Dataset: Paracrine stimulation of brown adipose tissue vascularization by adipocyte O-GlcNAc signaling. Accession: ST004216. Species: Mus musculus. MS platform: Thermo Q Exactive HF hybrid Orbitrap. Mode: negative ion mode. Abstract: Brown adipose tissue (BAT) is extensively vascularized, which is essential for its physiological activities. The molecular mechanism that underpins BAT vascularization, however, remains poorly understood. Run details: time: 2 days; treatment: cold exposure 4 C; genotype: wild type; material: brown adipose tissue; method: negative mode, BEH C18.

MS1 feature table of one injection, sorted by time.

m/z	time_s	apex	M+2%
97.012	590	2.6e4	-
104.035	590	2.0e4	-
403.264	590	2.0e4	-
365.231	590	2.0e4	-
365.141	590	2.0e4	-
459.327	590	1.9e4	-
422.230	590	1.9e4	-
383.175	590	1.8e4	-
744.295	590	1.8e4	-
270.207	590	1.7e4	-
525.166	590	1.7e4	-
233.007	590	1.6e4	-
283.191	590	1.4e4	-
93.035	590	1.4e4	-
870.551	590	1.4e4	-
299.223	591	2.8e5	-
265.148	591	1.8e5	-
369.265	591	1.6e5	-
507.441	591	1.4e5	-
204.973	591	1.4e5	-
740.525	591	1.3e5	-
771.521	591	1.3e5	-
353.142	591	1.0e5	-
381.247	591	9.2e4	-
338.197	591	7.9e4	-
392.292	591	6.9e4	-
529.423	591	6.0e4	-
382.251	591	4.9e4	-
457.179	591	4.9e4	-
393.172	591	4.6e4	-
548.298	591	4.2e4	-
277.123	591	3.9e4	-
337.275	591	3.3e4	-
440.150	591	3.2e4	-
309.174	591	2.4e4	-
343.995	591	2.4e4	-
714.510	591	2.3e4	-
405.268	591	2.1e4	-
328.183	591	2.0e4	-
183.010	591	1.9e4	-
220.987	591	1.9e4	-
98.939	591	1.6e4	-
309.243	591	1.6e4	-
768.550	591	1.6e4	-
469.266	591	1.6e4	-
128.960	591	1.6e4	-
450.315	591	1.6e4	-
339.291	591	1.6e4	-
135.031	591	1.6e4	-
521.269	591	1.6e4	-
180.034	591	1.4e4	-
112.972	591	1.4e4	-
81.297	591	1.4e4	-
84.801	591	1.4e4	-
325.275	591	2.3e5	-
311.259	591	1.7e5	-
426.301	591	1.0e5	-
658.334	591	9.9e4	-
239.060	591	7.3e4	-
130.944	591	6.2e4	-
313.238	591	5.3e4	-
497.288	591	4.8e4	-
204.124	591	4.6e4	-
101.934	591	3.3e4	-
492.361	591	3.2e4	-
585.492	591	3.0e4	-
738.509	591	2.8e4	-
171.066	591	2.5e4	-
748.522	591	2.4e4	-
147.030	591	1.9e4	-
231.932	591	1.6e4	-
187.061	591	1.5e4	-
744.547	591	1.5e4	-
804.568	591	1.4e4	-
634.335	592	1.1e5	-
422.267	592	1.1e5	-
570.281	592	8.0e4	-
676.307	592	6.1e4	-
449.267	592	5.8e4	-
790.540	592	1.5e4	-
392.317	593	2.0e5	-
282.252	593	6.1e4	-
142.051	593	3.4e4	-
608.318	593	3.3e5	-
135.085	593	1.5e5	-
328.866	593	6.7e4	-
185.118	593	3.8e4	-
103.490	593	3.1e4	-
143.035	593	2.9e4	-
313.275	593	2.8e4	-
557.322	593	2.8e4	-
127.015	593	2.7e4	-
822.567	594	3.4e5	-
677.458	594	3.1e5	11
480.309	594	2.8e5	-
325.603	594	1.7e5	-
328.875	594	1.7e5	-
82.061	594	1.6e5	-
640.349	594	1.3e5	-
191.181	594	1.0e5	-
229.196	594	9.5e4	-
530.301	594	8.6e4	-
302.983	594	7.2e4	-
890.555	594	7.1e4	-
329.276	594	5.5e4	-
568.326	594	5.2e4	-
82.311	594	5.1e4	-
833.602	594	3.8e4	-
173.082	594	3.7e4	-
249.186	594	3.7e4	-
224.069	594	3.7e4	-
137.036	594	3.5e4	-
215.010	594	3.4e4	-
98.807	594	2.3e4	-
119.035	594	2.3e4	-
659.508	594	1.4e5	-
325.612	594	6.7e4	-
225.061	594	4.2e4	-
144.965	594	3.7e4	-
256.236	594	3.3e4	-
411.195	594	3.0e4	-
157.087	594	2.9e4	-
159.066	594	2.4e4	-
520.265	595	2.0e5	-
161.046	595	1.2e5	-
113.071	595	7.8e4	-
427.158	595	3.5e4	-
373.240	596	9.9e4	-
447.275	596	9.4e4	-
412.210	596	8.4e4	-
115.921	596	7.7e4	-
179.035	596	6.4e4	-
159.103	596	2.4e4	-
354.301	596	8.9e4	-
102.957	596	4.0e4	-
129.976	596	4.0e4	-
388.210	597	9.6e4	-
361.191	597	3.9e4	-
301.778	597	1.9e5	-
349.238	597	1.6e5	-
76.061	597	1.4e5	-
635.508	597	1.3e5	-
304.598	597	1.2e5	-
259.243	597	1.0e5	-
101.934	597	4.6e4	-
76.311	597	4.2e4	-
144.924	597	3.9e4	-
278.184	597	3.4e4	-
241.217	598	1.2e5	-
412.288	598	9.9e4	-
367.246	598	9.0e4	-
181.072	598	6.2e4	-
448.281	598	4.3e4	-
112.052	598	4.3e4	-
270.207	598	3.4e4	-
506.324	599	1.9e5	-
407.256	599	1.4e5	-
594.341	599	1.1e5	-
702.324	599	7.4e4	-
365.237	599	2.3e5	-
715.535	599	1.5e5	-
206.970	599	1.2e5	-
269.131	599	7.0e4	-
746.515	600	2.2e5	-
277.953	600	1.9e5	-
282.239	600	1.8e5	-
379.158	600	1.7e5	-
614.270	600	1.6e5	-
280.521	600	1.6e5	-
96.970	600	1.3e5	-
854.595	600	1.0e5	-
180.034	600	9.9e4	-
119.826	600	9.5e4	-
215.092	600	8.6e4	-
183.010	600	8.3e4	-
343.995	600	8.1e4	-
207.051	600	7.5e4	-
168.989	600	7.2e4	-
70.312	600	6.6e4	-
125.001	600	5.7e4	-
742.541	600	3.3e5	-
766.542	600	2.8e5	23
769.505	600	2.7e5	-
302.986	600	2.3e5	-
581.455	600	1.7e5	-
788.525	600	1.6e5	-
70.311	600	1.2e5	-
281.536	600	1.1e5	-
764.528	600	8.7e4	-
337.274	600	8.6e4	-
77.794	600	8.1e4	-
317.207	600	8.1e4	-
215.129	600	7.1e4	-
381.247	600	7.0e4	-
204.973	601	3.6e5	-
421.226	601	2.5e5	-
315.209	601	2.1e5	-
353.215	601	2.1e5	-
293.179	601	2.0e5	-
291.233	601	1.9e5	-
128.035	601	1.7e5	-
537.319	601	1.6e5	-
367.285	601	1.5e5	-
208.247	601	1.4e5	-
774.548	601	1.4e5	-
898.582	601	1.4e5	-
280.844	601	1.2e5	-
611.509	601	1.1e5	-
500.337	601	1.1e5	-
395.262	601	1.0e5	-
295.227	601	9.8e4	-
309.173	601	9.5e4	-
321.220	601	9.1e4	-
84.801	601	7.7e4	-
81.298	601	7.6e4	-
492.309	601	7.2e4	-
344.281	601	3.4e5	-
459.293	601	2.2e5	-
415.208	601	2.0e5	-
489.298	601	1.0e5	-
771.521	601	8.4e4	-
466.353	602	2.3e5	-
338.197	602	8.8e4	-
130.944	602	6.9e4	-
447.307	602	5.1e4	-
251.201	602	4.4e4	-
339.233	602	3.1e4	-
393.262	603	1.2e5	-
368.317	603	1.0e5	-
361.251	603	4.6e4	-
483.194	603	4.3e4	-
448.995	603	2.2e4	-
848.549	603	1.8e4	-
734.479	603	1.5e4	-
524.335	603	2.9e5	-
416.284	603	9.7e4	-
559.342	603	6.1e4	-
870.550	603	5.4e4	-
277.123	603	5.1e4	-
513.336	603	4.5e4	-
227.202	603	4.0e4	-
497.395	603	3.3e4	-
131.071	603	2.1e4	-
126.031	603	1.7e4	-
148.044	603	1.7e4	-
82.314	604	2.9e5	-
465.223	604	1.5e5	-
365.225	604	1.3e5	-
82.314	604	8.6e4	-
414.226	604	7.8e4	-
82.564	604	6.8e4	-
181.072	604	6.6e4	-
661.524	604	6.1e4	-
583.342	604	4.6e4	-
537.335	604	3.0e4	-
533.209	604	2.8e4	-
447.296	604	2.6e4	-
140.035	604	2.1e4	-
820.565	604	2.0e4	-
482.957	604	1.8e4	-
249.149	604	1.4e4	-
504.270	604	3.4e5	-
109.073	604	8.4e4	-
572.258	604	8.2e4	-
328.844	604	6.0e4	-
187.098	604	5.4e4	-
313.238	604	5.0e4	-
313.221	604	3.7e4	-
625.337	604	3.6e4	-
329.656	604	3.0e4	-
278.184	604	2.7e4	-
640.247	604	2.7e4	-
212.979	604	2.2e4	-
329.651	604	2.1e4	-
183.103	604	1.9e4	-
621.335	604	1.8e4	-
199.134	604	1.7e4	-
150.002	604	1.3e4	-
387.207	604	1.3e4	-
592.362	605	1.4e5	-
335.220	605	8.1e4	-
494.241	605	2.0e4	-
554.347	606	1.6e5	-
449.312	606	1.2e5	-
102.957	606	6.3e4	-
537.319	606	6.3e4	-
90.028	606	2.1e4	-
146.966	606	2.0e4	-
622.337	606	1.8e4	-
127.040	606	1.4e4	-
375.275	606	1.6e5	-
504.309	606	8.5e4	-
129.976	606	7.5e4	-
157.012	606	4.8e4	-
364.211	606	4.4e4	-
403.264	606	4.2e4	-
428.317	606	2.5e4	-
370.296	607	2.6e5	-
466.294	607	1.1e5	-
317.249	607	8.4e4	-
360.267	607	7.8e4	-
220.965	607	2.4e4	-
362.264	607	2.3e4	-
288.953	607	2.2e4	-
238.932	607	1.4e4	-
526.350	608	1.1e5	-
115.921	608	1.0e5	-
419.301	608	5.4e4	-
341.306	608	2.0e4	-
166.982	608	1.9e4	-
116.921	608	1.4e4	-
394.333	608	6.4e4	-
390.226	608	5.3e4	-
115.040	608	2.5e4	-
119.035	608	2.4e4	-
550.350	608	2.3e4	-
187.134	608	1.8e4	-
473.307	608	1.6e4	-
441.223	609	2.4e5	-
190.109	609	1.7e5	-
277.181	609	1.5e5	-
611.506	609	1.3e5	-
351.254	609	1.2e5	-
530.285	609	1.1e5	-
341.225	609	1.1e5	-
637.524	609	1.1e5	-
633.487	609	1.0e5	-
263.165	609	8.9e4	-
76.564	609	8.8e4	-
342.247	609	8.1e4	-
509.210	609	7.6e4	-
899.585	609	7.2e4	-
459.293	609	5.8e4	-
117.019	609	4.7e4	-
304.886	609	4.5e4	-
577.199	609	4.2e4	-
353.215	609	4.0e4	-
343.222	609	3.8e4	-
112.052	609	3.5e4	-
165.041	609	3.5e4	-
651.540	609	3.5e4	-
143.035	609	3.3e4	-
384.258	609	3.3e4	-
167.975	609	2.5e4	-
104.035	609	2.4e4	-
173.118	609	2.0e4	-
94.030	609	1.9e4	-
409.278	609	1.6e4	-
393.285	609	1.5e4	-
200.989	609	1.5e4	-
363.207	609	1.4e4	-
183.033	609	1.3e4	-
76.314	609	3.2e5	-
165.979	609	2.5e5	-
265.148	609	2.3e5	-
179.035	609	1.1e5	-
438.298	609	6.1e4	-
87.009	609	5.7e4	-
305.609	609	5.2e4	-
341.269	609	3.5e4	-
180.034	609	3.3e4	-
381.259	609	3.3e4	-
173.082	609	3.0e4	-
118.051	609	2.4e4	-
598.274	609	2.4e4	-
834.528	609	2.0e4	-
81.297	609	1.9e4	-
217.108	609	1.8e4	-
99.008	609	1.7e4	-
133.051	609	1.6e4	-
607.470	609	1.6e4	-
84.801	609	1.4e4	-
204.124	610	5.7e4	-
236.105	610	4.3e4	-
806.500	610	2.3e4	-
635.527	610	2.0e4	-
71.014	610	1.6e4	-
316.948	611	1.3e5	-
351.290	611	8.0e4	-
112.972	611	3.2e4	-
327.290	611	1.5e4	-
135.045	611	1.4e4	-
667.533	611	3.5e5	10
585.510	611	1.6e5	16
180.973	611	1.5e5	-
391.208	611	9.3e4	-
666.537	611	9.0e4	-
355.158	611	6.1e4	-
256.228	611	5.0e4	-
459.195	611	5.0e4	-
611.527	611	3.9e4	-
492.309	611	3.3e4	-
735.522	611	3.2e4	-
508.304	611	3.2e4	-
527.182	611	2.6e4	-
241.181	611	2.2e4	-
825.551	611	2.1e4	-
353.200	611	1.8e4	-
77.793	611	1.6e4	-
94.990	611	1.6e4	-
